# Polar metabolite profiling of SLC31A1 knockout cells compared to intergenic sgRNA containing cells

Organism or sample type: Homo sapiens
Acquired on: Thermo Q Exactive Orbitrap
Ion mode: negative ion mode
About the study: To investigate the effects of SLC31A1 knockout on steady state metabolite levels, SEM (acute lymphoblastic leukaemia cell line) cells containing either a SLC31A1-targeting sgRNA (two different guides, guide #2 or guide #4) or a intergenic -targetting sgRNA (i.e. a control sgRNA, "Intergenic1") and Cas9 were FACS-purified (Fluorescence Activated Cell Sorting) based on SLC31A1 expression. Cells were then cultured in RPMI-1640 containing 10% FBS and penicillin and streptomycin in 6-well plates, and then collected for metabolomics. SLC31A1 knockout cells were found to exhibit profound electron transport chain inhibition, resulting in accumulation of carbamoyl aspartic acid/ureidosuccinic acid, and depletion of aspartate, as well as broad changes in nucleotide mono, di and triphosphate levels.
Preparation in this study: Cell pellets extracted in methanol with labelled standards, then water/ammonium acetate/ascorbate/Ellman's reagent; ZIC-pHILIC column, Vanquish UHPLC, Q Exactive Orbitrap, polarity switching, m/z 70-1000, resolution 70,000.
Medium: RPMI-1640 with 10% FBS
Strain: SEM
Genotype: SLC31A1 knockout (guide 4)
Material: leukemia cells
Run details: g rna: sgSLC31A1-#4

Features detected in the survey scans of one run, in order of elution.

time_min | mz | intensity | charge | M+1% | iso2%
3.03 | 389.009 | 7.1e5 | - | - | -
3.03 | 359.002 | 6.8e5 | - | - | -
3.03 | 211.025 | 6.8e5 | - | - | -
3.03 | 178.927 | 6.2e5 | - | - | -
3.03 | 222.993 | 4.0e5 | - | - | -
3.03 | 148.945 | 4.0e5 | - | - | -
3.03 | 190.054 | 3.6e5 | - | - | -
3.03 | 151.001 | 2.8e5 | - | - | -
3.03 | 297.025 | 2.7e5 | - | - | -
3.03 | 195.012 | 2.4e5 | - | - | -
3.03 | 201.040 | 2.2e5 | - | - | -
3.03 | 291.073 | 2.0e5 | - | - | -
3.03 | 185.009 | 1.8e5 | - | - | -
3.05 | 270.062 | 1.1e6 | 1 | 18 | -
3.05 | 154.051 | 5.9e5 | - | - | -
3.05 | 492.876 | 4.4e5 | - | - | -
3.05 | 582.991 | 4.1e5 | - | - | -
3.05 | 169.014 | 3.5e5 | - | - | -
3.05 | 355.067 | 1.8e5 | - | - | -
3.05 | 222.895 | 1.8e5 | - | - | -
3.07 | 121.029 | 2.4e6 | - | - | -
3.07 | 157.014 | 4.0e5 | - | - | -
3.07 | 253.035 | 2.6e5 | - | - | -
3.07 | 450.973 | 2.3e5 | - | - | -
3.07 | 371.017 | 1.7e5 | - | - | -
3.09 | 110.025 | 5.9e5 | - | - | -
3.09 | 313.056 | 4.3e5 | - | - | -
3.11 | 154.998 | 1.1e6 | - | - | -
3.11 | 322.050 | 3.4e5 | - | - | -
3.11 | 170.001 | 3.4e5 | - | - | -
3.11 | 415.007 | 2.9e5 | - | - | -
3.11 | 254.067 | 2.6e5 | - | - | -
3.11 | 127.040 | 2.6e5 | - | - | -
3.11 | 121.052 | 2.4e5 | - | - | -
3.11 | 283.046 | 2.3e5 | - | - | -
3.11 | 237.999 | 1.9e5 | - | - | -
3.11 | 743.959 | 1.8e5 | - | - | -
3.13 | 178.984 | 1.5e6 | - | - | -
3.13 | 182.046 | 1.2e6 | 1 | 12 | -
3.13 | 199.025 | 1.0e6 | - | - | -
3.13 | 353.049 | 5.6e5 | - | - | -
3.13 | 82.030 | 5.4e5 | - | - | -
3.13 | 126.020 | 2.5e5 | - | - | -
3.13 | 193.001 | 2.2e5 | - | - | -
3.13 | 214.036 | 2.0e5 | - | - | -
3.13 | 178.976 | 1.8e5 | - | - | -
3.15 | 189.041 | 7.9e5 | - | - | -
3.15 | 213.004 | 2.6e5 | - | - | -
3.15 | 255.051 | 2.3e5 | - | - | -
3.15 | 223.069 | 2.0e5 | - | - | -
3.16 | 139.051 | 5.4e5 | - | - | -
3.16 | 178.051 | 4.2e5 | - | - | -
3.16 | 124.003 | 3.3e5 | - | - | -
3.16 | 192.030 | 2.6e5 | - | - | -
3.16 | 210.077 | 2.5e5 | - | - | -
3.16 | 500.920 | 2.5e5 | - | - | -
3.16 | 134.061 | 1.8e5 | - | - | -
3.18 | 148.988 | 9.1e5 | - | - | -
3.18 | 226.036 | 7.5e5 | - | - | -
3.18 | 139.040 | 4.5e5 | - | - | -
3.18 | 265.046 | 2.9e5 | - | - | -
3.18 | 222.041 | 2.7e5 | - | - | -
3.18 | 522.853 | 2.3e5 | - | - | -
3.18 | 223.072 | 2.2e5 | - | - | -
3.18 | 359.062 | 1.9e5 | - | - | -
3.20 | 259.046 | 1.3e6 | 1 | 13 | -
3.20 | 179.055 | 7.1e5 | - | - | -
3.20 | 111.009 | 4.5e5 | - | - | -
3.20 | 149.042 | 4.1e5 | - | - | -
3.20 | 95.025 | 4.0e5 | - | - | -
3.20 | 187.025 | 2.8e5 | - | - | -
3.20 | 165.989 | 2.7e5 | - | - | -
3.20 | 151.001 | 2.2e5 | - | - | -
3.20 | 267.051 | 1.9e5 | - | - | -
3.22 | 198.041 | 1.3e6 | 1 | 11 | -
3.22 | 148.999 | 8.1e5 | - | - | -
3.22 | 446.997 | 4.4e5 | - | - | -
3.22 | 123.020 | 4.2e5 | - | - | -
3.22 | 174.997 | 3.9e5 | - | - | -
3.22 | 447.220 | 1.7e5 | - | - | -
3.24 | 287.041 | 9.8e5 | - | - | -
3.24 | 136.004 | 2.1e5 | - | - | -
3.24 | 96.977 | 2.0e5 | - | - | -
3.24 | 85.029 | 1.8e5 | - | - | -
3.26 | 123.009 | 7.6e5 | - | - | -
3.26 | 350.045 | 2.3e5 | - | - | -
3.26 | 171.103 | 2.1e5 | - | - | -
3.28 | 124.040 | 5.1e5 | - | - | -
3.28 | 202.036 | 4.5e5 | - | - | -
3.28 | 196.062 | 4.3e5 | - | - | -
3.28 | 744.557 | 2.2e5 | - | - | -
3.28 | 469.055 | 2.0e5 | - | - | -
3.28 | 224.056 | 1.7e5 | - | - | -
3.30 | 171.030 | 5.5e5 | - | - | -
3.30 | 137.024 | 3.6e5 | - | - | -
3.30 | 106.041 | 3.3e5 | - | - | -
3.32 | 151.051 | 6.2e5 | - | - | -
3.32 | 179.058 | 5.5e5 | - | - | -
3.32 | 480.891 | 3.4e5 | - | - | -
3.32 | 297.062 | 3.0e5 | - | - | -
